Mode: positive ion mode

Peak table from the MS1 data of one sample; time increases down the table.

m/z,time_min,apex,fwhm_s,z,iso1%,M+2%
354.001,3.42,5.5e1,4,-,-,-
409.110,3.42,5.3e1,5,-,-,-
487.036,3.42,4.9e1,4,-,-,-
154.989,3.47,4.4e1,10,-,-,-
115.964,3.50,3.5e1,9,-,-,-
369.108,3.52,1.1e2,6,-,-,-
207.060,3.52,4.2e1,4,-,-,-
186.956,3.56,7.6e1,29,-,-,-
154.989,3.58,4.5e1,9,-,-,-
112.967,3.59,5.1e1,27,-,-,-
130.011,3.60,4.4e1,5,-,-,-
102.013,3.70,4.8e1,24,-,-,-
207.062,3.71,6.9e1,4,-,-,-
356.113,3.73,1.2e2,2,-,-,-
489.985,3.73,9.3e1,3,-,-,-
422.125,3.73,5.9e1,4,-,-,-
488.977,3.73,4.1e1,3,-,-,-
440.136,3.74,8.4e1,4,-,-,-
210.060,3.74,4.3e1,4,-,-,-
160.080,3.75,4.1e1,4,-,-,-
372.109,3.75,4.1e1,3,-,-,-
182.064,3.75,5.8e1,4,-,-,-
154.987,3.80,3.7e1,5,-,-,-
398.174,3.81,8.0e1,3,-,-,-
174.969,3.81,8.0e1,4,-,-,-
448.036,3.81,4.6e1,3,-,-,-
599.638,3.81,3.6e1,2,-,-,-
414.074,3.82,1.4e2,2,2,37,-
608.624,3.82,1.3e2,2,2,106,-
1059.206,3.82,1.2e2,3,1,48,-
606.623,3.82,1.2e2,3,-,-,-
325.107,3.82,9.8e1,3,-,-,-
378.013,3.82,9.8e1,3,-,-,-
207.478,3.82,9.3e1,2,-,-,-
418.160,3.82,8.7e1,3,-,-,-
432.177,3.82,8.5e1,2,-,-,-
373.106,3.82,7.4e1,4,-,-,-
611.168,3.82,7.0e1,3,-,-,-
799.675,3.82,6.7e1,3,-,-,-
1186.278,3.82,5.9e1,2,-,-,-
227.078,3.82,5.3e1,3,-,-,-
1213.248,3.82,5.0e1,2,-,-,-
668.090,3.82,4.8e1,3,-,-,-
573.119,3.82,4.8e1,3,-,-,-
1379.845,3.82,4.4e1,2,-,-,-
798.182,3.82,4.3e1,3,-,-,-
349.063,3.82,4.1e1,3,-,-,-
606.108,3.82,3.9e1,3,-,-,-
662.093,3.82,3.6e1,3,-,-,-
209.067,3.83,7.4e1,4,-,-,-
534.979,3.86,7.3e1,3,-,-,-
921.079,3.86,6.3e1,4,-,-,-
595.142,3.86,5.0e1,4,-,-,-
536.980,3.86,4.8e1,3,-,-,-
385.106,3.86,4.2e1,5,-,-,-
423.066,3.86,6.3e1,4,-,-,-
531.981,3.86,6.0e1,3,-,-,-
239.060,3.86,4.6e1,4,-,-,-
431.103,3.86,4.3e1,4,-,-,-
177.077,3.86,4.3e1,2,-,-,-
269.054,3.87,3.9e1,4,-,-,-
154.989,3.92,3.9e1,6,-,-,-
373.116,3.94,5.3e1,2,-,-,-
355.108,3.94,4.7e1,3,-,-,-
102.012,3.94,3.5e1,4,-,-,-
102.015,3.95,4.4e1,14,-,-,-
665.090,3.96,1.4e2,4,-,-,-
418.159,3.96,1.4e2,4,-,-,-
409.103,3.96,1.3e2,4,-,-,-
611.143,3.96,1.0e2,4,1,28,-
741.194,3.96,7.4e1,3,-,-,-
175.038,3.96,5.8e1,4,-,-,-
433.104,3.96,4.4e1,4,-,-,-
224.066,3.97,1.4e2,3,-,-,-
418.162,3.97,1.4e2,5,-,-,-
811.123,3.97,1.2e2,2,-,-,-
320.015,3.97,6.5e1,2,-,-,-
602.072,3.97,4.2e1,2,-,-,-
595.149,3.97,3.9e1,6,-,-,-
338.007,3.97,6.1e1,4,-,-,-
595.139,3.97,5.4e1,2,-,-,-
538.175,3.99,1.3e2,4,1,32,-
425.141,4.01,7.4e1,4,-,-,-
418.233,4.01,5.5e1,2,-,-,-
189.127,4.01,5.5e1,3,-,-,-
191.034,4.01,3.7e1,3,-,-,-
182.975,4.03,3.9e1,4,-,-,-
154.990,4.03,3.6e1,4,-,-,-
787.201,4.05,4.5e1,3,-,-,-
492.132,4.07,6.7e1,3,-,-,-
154.986,4.08,4.7e1,5,-,-,-
251.090,4.11,3.4e1,3,-,-,-
186.957,4.14,7.9e1,36,-,-,-
111.985,4.16,3.5e1,5,-,-,-
112.966,4.18,4.3e1,17,-,-,-
162.092,4.19,5.3e1,3,-,-,-
648.063,4.24,3.6e1,3,-,-,-
433.101,4.25,1.3e2,3,-,-,-
377.029,4.25,7.6e1,4,-,-,-
162.056,4.26,1.1e2,3,-,-,-
